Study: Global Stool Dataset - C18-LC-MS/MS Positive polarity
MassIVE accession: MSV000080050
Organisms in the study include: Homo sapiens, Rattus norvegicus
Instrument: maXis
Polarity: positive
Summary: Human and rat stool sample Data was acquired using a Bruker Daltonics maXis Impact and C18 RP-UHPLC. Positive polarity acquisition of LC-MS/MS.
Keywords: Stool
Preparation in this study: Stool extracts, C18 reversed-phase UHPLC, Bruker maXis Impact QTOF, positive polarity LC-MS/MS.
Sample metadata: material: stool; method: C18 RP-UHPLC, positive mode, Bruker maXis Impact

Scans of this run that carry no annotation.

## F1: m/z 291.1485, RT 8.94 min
200.0880 286
208.1034 308
209.1106 349
214.1061 306
215.1149 257
216.1188 567
222.1190 359
224.1192 304
231.1245 426
232.1317 430
240.1278 375
243.1288 347
252.1267 525
261.1375 999

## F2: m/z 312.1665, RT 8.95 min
112.0802 79
115.0569 133
131.0535 152
141.0734 999
142.0755 146
159.0488 88
161.0617 90
169.0681 975
170.0745 178
197.0638 354
199.0793 173
200.0831 79
227.0756 508
228.0797 75

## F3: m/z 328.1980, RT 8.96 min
96.0485 29
98.0601 28
103.0568 317
104.0599 39
131.0522 999
132.0562 88
135.0485 44
152.1109 95
157.0709 29
161.0633 246
162.0656 37
167.1334 69
187.0775 70
188.0883 31

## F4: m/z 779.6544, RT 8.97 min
155.0734 41
168.1033 55
180.1035 69
301.0695 45
328.1974 54
426.2357 42
449.2930 40
485.2860 37
565.2926 44
594.4417 46
775.6119 73
776.6196 158
777.6400 608
779.6534 999

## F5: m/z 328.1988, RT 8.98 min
103.0572 333
104.0610 37
131.0523 999
132.0555 115
135.0475 31
152.1104 72
153.1130 20
161.0632 289
162.0676 32
167.1348 53
169.1042 21
187.0801 26
328.1994 25

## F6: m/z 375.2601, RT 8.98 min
107.0879 175
121.1023 145
135.1192 146
143.0866 120
159.1201 197
161.1342 144
175.1486 118
195.1414 178
203.1854 143
213.1665 126
255.2111 121
315.2325 120
328.1670 119
375.2589 999

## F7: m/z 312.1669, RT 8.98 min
103.0591 52
112.0798 38
131.0547 108
138.0968 52
141.0730 779
142.0764 100
159.0452 40
169.0680 999
170.0736 105
197.0652 221
199.0792 150
227.0751 416
228.0781 54
312.1670 51

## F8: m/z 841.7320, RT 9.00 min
109.1040 833
121.1037 422
123.1192 462
135.1197 793
149.1364 999
161.1355 498
163.1513 741
175.1523 643
177.1677 644
180.1057 535
191.1826 431
203.1839 582
259.2491 472
715.6603 452

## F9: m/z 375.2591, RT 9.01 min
100.0247 184
133.1022 287
145.1059 273
147.1210 285
159.0860 184
159.1206 492
161.1388 310
189.1614 224
191.1297 208
197.1324 243
267.2259 196
337.2592 205
355.2683 324
375.2581 999

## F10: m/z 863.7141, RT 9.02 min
155.0741 33
169.0942 27
181.1024 34
243.1375 34
261.1741 33
312.1678 27
369.1735 34
378.2150 32
433.2609 31
563.1499 28
812.8280 27
860.6993 29
861.7036 238
863.7164 999

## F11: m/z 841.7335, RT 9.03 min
109.1041 594
123.1193 546
135.1205 881
147.1181 512
149.1354 999
161.1348 575
163.1522 862
175.1501 476
177.1671 790
180.1052 547
189.1665 486
191.1823 534
203.1838 647
217.2018 508

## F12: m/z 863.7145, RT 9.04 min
155.0704 90
180.1014 85
199.1131 46
247.1685 47
259.0648 47
368.1700 44
409.2466 45
464.2292 55
522.2480 52
591.3280 59
860.6729 52
861.6918 275
861.8169 56
863.7123 999

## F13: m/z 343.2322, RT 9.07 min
93.0689 91
95.0869 139
107.0850 157
109.1055 141
135.1158 150
149.0264 102
162.1090 97
163.1522 93
172.1113 94
218.1310 116
225.1592 111
229.1497 93
245.1570 93
343.2339 999

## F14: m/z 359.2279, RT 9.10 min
107.0857 145
121.1000 193
135.1217 101
147.1178 117
149.1403 109
161.1388 113
163.1151 92
187.1537 118
189.1726 118
221.1610 137
229.1916 112
324.1096 104
357.2787 184
359.2272 999

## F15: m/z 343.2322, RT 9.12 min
93.0707 153
95.0873 117
107.0891 203
109.1041 128
119.0885 122
125.0581 124
135.1167 119
137.0595 146
171.0200 119
201.1207 153
231.1122 128
295.1661 126
341.2163 155
343.2305 999

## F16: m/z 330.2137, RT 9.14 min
98.0626 59
103.0578 21
119.0483 25
131.0522 61
133.0672 21
135.0472 999
136.0504 100
140.1091 25
145.0679 29
149.0615 27
161.0595 20
175.0776 21
208.1738 52
330.2135 113

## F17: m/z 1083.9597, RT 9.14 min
109.1038 483
123.1194 283
135.1198 399
149.1354 699
163.1510 534
177.1671 455
189.1673 253
191.1827 293
203.1832 369
205.1983 284
217.1988 388
885.8406 999
886.8438 650
887.8459 317

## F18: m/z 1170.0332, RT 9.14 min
109.1039 422
135.1197 356
137.1352 338
149.1355 704
163.1508 584
177.1667 403
191.1834 350
203.1834 395
217.2001 361
231.2152 350
245.2323 302
953.9045 999
954.9064 834
955.9081 381

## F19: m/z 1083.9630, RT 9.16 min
109.1046 490
121.1043 277
123.1205 327
135.1203 396
149.1362 758
163.1519 546
177.1678 483
189.1676 338
191.1832 358
203.1841 346
217.1994 395
885.8421 999
886.8461 740
887.8492 286

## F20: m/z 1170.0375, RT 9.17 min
109.1039 602
123.1188 475
135.1196 561
137.1354 353
149.1354 672
163.1520 573
177.1676 478
189.1688 366
191.1833 351
203.1839 401
217.2001 520
953.9071 999
954.9077 785
955.9109 373

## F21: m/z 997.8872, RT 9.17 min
109.1041 452
121.1038 348
123.1192 344
135.1197 453
149.1360 677
163.1514 469
175.1519 304
177.1677 414
189.1676 328
191.1829 371
203.1841 376
217.1996 436
817.7787 999
818.7815 699

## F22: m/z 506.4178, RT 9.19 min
104.1101 511
105.1134 39
132.1053 208
133.1066 23
506.4184 999

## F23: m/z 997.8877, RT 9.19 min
109.1035 460
121.1041 281
123.1199 459
135.1196 313
137.1363 321
149.1362 716
163.1514 519
177.1680 476
189.1689 422
191.1831 333
203.1842 332
217.2002 451
817.7780 999
818.7818 699

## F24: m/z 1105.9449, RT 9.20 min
144.0696 16
149.1371 18
155.0744 17
199.0984 13
249.0787 13
303.1811 14
359.1726 17
420.2007 13
534.9326 13
543.4464 20
561.9496 15
581.3624 19
604.9962 21
1105.9498 999

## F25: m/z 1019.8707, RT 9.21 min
129.1030 39
136.0788 31
141.1004 30
155.0785 34
173.0829 27
180.1044 39
249.1478 26
271.1527 26
303.1761 30
424.2923 26
453.3109 27
506.4041 28
570.5289 26
1019.8690 999

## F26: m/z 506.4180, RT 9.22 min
104.1099 676
105.1118 42
132.1045 229
133.1074 16
161.1352 20
506.4185 999

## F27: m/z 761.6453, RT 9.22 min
353.2900 6
362.7994 6
389.8117 6
759.6261 49
761.6446 999

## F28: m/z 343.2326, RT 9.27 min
103.0581 79
107.0882 86
109.1062 86
112.0783 77
131.0528 113
132.0547 115
149.1345 77
161.0628 66
178.1293 65
179.1321 66
181.1398 81
191.1845 69
341.2009 101
343.2322 999

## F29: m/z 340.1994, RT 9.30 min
103.0571 280
112.0786 594
131.0520 999
132.0560 167
135.0469 79
138.0939 214
151.1011 74
161.0631 405
161.1339 68
164.1108 345
178.1263 85
179.1343 630
180.1371 91
340.1983 290

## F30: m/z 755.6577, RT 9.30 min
109.1041 885
121.1032 439
123.1195 547
135.1201 592
137.1353 551
149.1353 942
163.1513 751
177.1676 619
189.1685 446
191.1834 790
203.1842 560
217.1981 461
647.5908 999
648.5959 735

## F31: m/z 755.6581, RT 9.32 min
95.0880 455
109.1036 940
121.1045 646
123.1198 686
135.1194 619
137.1360 532
149.1358 999
163.1516 718
177.1677 720
189.1685 504
217.1994 510
245.2319 495
647.5909 895
648.5954 435

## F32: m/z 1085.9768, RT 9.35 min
109.1041 655
121.1035 356
123.1202 484
135.1199 545
137.1355 571
149.1357 680
163.1516 759
177.1671 701
189.1674 322
191.1833 476
203.1843 369
205.1991 383
905.8682 999
906.8722 743

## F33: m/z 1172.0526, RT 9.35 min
109.1036 577
123.1206 552
135.1203 515
137.1359 459
149.1354 885
163.1516 848
177.1671 841
191.1832 606
203.1836 450
205.1993 579
217.1993 577
231.2155 424
973.9344 999
974.9359 503

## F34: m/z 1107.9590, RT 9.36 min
155.0698 12
203.1813 8
439.3376 9
535.4557 8
544.4529 13
544.9633 11
553.4624 13
562.4651 15
562.9719 28
563.4734 8
905.8571 9
1105.9446 88
1106.1482 8
1107.9595 999

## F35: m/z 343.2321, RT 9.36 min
104.0628 106
112.0780 212
113.0795 140
131.0535 274
132.0551 106
135.1235 144
161.0630 147
173.0748 110
180.1392 223
187.1467 129
208.0597 116
291.1199 113
341.2103 131
343.2312 999

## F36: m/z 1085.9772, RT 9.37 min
109.1039 620
121.1034 425
123.1197 444
135.1195 590
137.1355 468
149.1351 999
163.1518 796
177.1672 669
189.1684 390
191.1837 464
203.1837 467
217.1996 404
905.8680 905
906.8708 688

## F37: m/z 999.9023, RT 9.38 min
109.1041 477
123.1193 483
135.1199 361
137.1350 373
149.1354 678
163.1511 540
177.1675 533
191.1833 449
203.1835 232
205.1992 322
217.2000 330
231.2152 233
837.8042 999
838.8072 565

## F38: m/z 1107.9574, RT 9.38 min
113.0783 13
155.0712 28
249.2005 14
299.1315 18
535.4601 16
537.3015 14
553.4578 18
553.9841 18
562.9531 17
1022.8751 15
1091.3464 14
1105.9406 254
1106.4225 15
1107.9580 999

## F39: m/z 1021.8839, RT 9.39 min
109.0252 11
155.0719 19
180.1102 11
181.1130 14
228.1304 12
236.1406 11
405.8511 11
491.2085 10
519.4276 14
537.3338 15
680.9963 10
708.9407 10
1019.8776 90
1021.8828 999

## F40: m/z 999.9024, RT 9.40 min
109.1039 625
121.1038 414
123.1197 609
135.1190 584
149.1357 999
151.1505 353
163.1517 881
177.1678 556
189.1669 437
191.1833 437
203.1830 512
205.1996 443
837.8024 888
838.8041 532

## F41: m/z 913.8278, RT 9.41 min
95.0874 447
123.1204 449
135.1187 526
137.1347 405
149.1354 999
151.1498 391
163.1511 550
177.1659 485
191.1834 436
205.1997 439
217.1976 456
231.2138 451
769.7419 813
770.7370 537

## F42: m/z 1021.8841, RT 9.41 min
125.0653 29
138.0625 31
141.0576 35
155.0740 57
180.1091 29
187.1086 37
303.1805 32
339.2148 36
524.7693 29
592.3206 31
601.2799 28
1019.5009 34
1019.8674 193
1021.8844 999

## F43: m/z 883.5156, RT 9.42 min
180.1050 443
181.1090 65
194.1209 52
273.1297 37
287.1464 125
299.1456 999
300.1474 227
301.1629 41
303.1720 35
305.1920 184
579.3281 38
591.3309 627
592.3354 288
593.3309 74

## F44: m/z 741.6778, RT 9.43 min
109.1037 479
121.1040 307
123.1196 509
135.1201 518
137.1350 474
149.1359 999
163.1511 629
177.1671 498
191.1834 397
203.1831 326
205.1986 308
217.1993 299
633.6121 696
634.6152 372

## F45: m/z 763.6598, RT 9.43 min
155.0741 6
345.2495 10
760.6281 7
761.4980 10
761.6446 62
763.6596 999

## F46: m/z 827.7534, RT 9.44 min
95.0864 396
109.1041 504
121.1056 430
123.1194 562
135.1201 413
137.1345 731
149.1359 845
151.1503 521
163.1519 999
177.1663 498
187.1535 403
189.1685 393
217.2007 434
701.6754 782

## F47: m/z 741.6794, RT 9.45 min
95.0883 368
109.1043 741
121.1040 320
123.1197 510
135.1200 545
137.1355 481
149.1357 999
163.1514 656
177.1676 544
191.1832 382
203.1835 370
217.1995 320
633.6119 688
634.6147 396

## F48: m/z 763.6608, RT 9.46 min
390.3114 9
760.6241 6
761.6404 32
763.6600 999

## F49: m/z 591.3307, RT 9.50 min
180.1057 472
181.1087 74
271.1498 37
284.1239 22
293.2163 30
299.1465 999
300.1498 213
301.1543 23

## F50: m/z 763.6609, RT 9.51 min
123.0460 12
419.2844 11
760.6375 14
761.2367 14
761.6462 543
763.6600 999

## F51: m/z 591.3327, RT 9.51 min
168.1048 35
180.1059 475
181.1088 48
271.1491 26
293.2137 42
299.1459 999
300.1494 212
301.1532 68
305.1950 33
308.1290 37

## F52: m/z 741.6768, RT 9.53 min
107.0875 337
109.1034 749
121.1036 463
123.1196 523
135.1197 645
137.1354 435
149.1354 999
163.1511 752
177.1670 584
191.1834 350
203.1835 307
217.1986 332
613.5854 317
633.6102 611

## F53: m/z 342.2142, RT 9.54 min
103.0566 92
112.0781 90
131.0519 230
132.0535 63
135.0469 999
136.0495 58
138.0936 123
157.0677 66
161.0638 204
171.1194 91
187.0765 74
199.1166 135
229.1284 182
342.2146 360

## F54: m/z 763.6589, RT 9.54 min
364.1987 17
373.2754 16
419.2831 56
441.3187 17
759.6224 16
760.6396 33
761.6430 780
763.6589 999

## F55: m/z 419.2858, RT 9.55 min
107.0901 106
137.0641 365
147.1204 119
149.1369 141
151.0826 115
163.0809 140
165.0950 153
177.0949 541
177.1607 102
178.0954 120
191.1122 131
399.3317 153
400.3279 104
419.2859 999

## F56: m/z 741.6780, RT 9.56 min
107.0881 322
109.1035 525
121.1037 359
123.1196 395
135.1207 511
137.1355 432
149.1354 999
163.1515 671
177.1673 401
189.1672 317
191.1829 354
217.1996 350
613.5842 350
631.5934 306

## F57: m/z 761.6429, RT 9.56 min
180.1069 12
247.1840 11
314.6675 9
345.2531 13
419.2840 15
441.3097 10
465.2946 10
574.6470 10
744.5221 10
758.6088 10
759.5028 11
759.6262 54
759.7532 10
761.6442 999

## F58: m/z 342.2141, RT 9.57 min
103.0577 197
112.0798 299
119.0867 149
131.0518 380
135.0473 999
138.0935 234
157.0692 137
161.0624 268
164.1118 166
179.1336 200
180.1042 147
199.1133 237
229.1306 297
342.2167 527

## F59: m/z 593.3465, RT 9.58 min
180.1056 463
181.1084 64
273.1652 21
299.1466 252
300.1497 60
301.1621 999
302.1641 192
303.1664 27
305.1929 22

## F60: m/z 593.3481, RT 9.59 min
180.1057 509
181.1084 54
273.1657 24
299.1454 184
300.1494 51
301.1619 999
302.1642 231
303.1659 31
305.1930 22
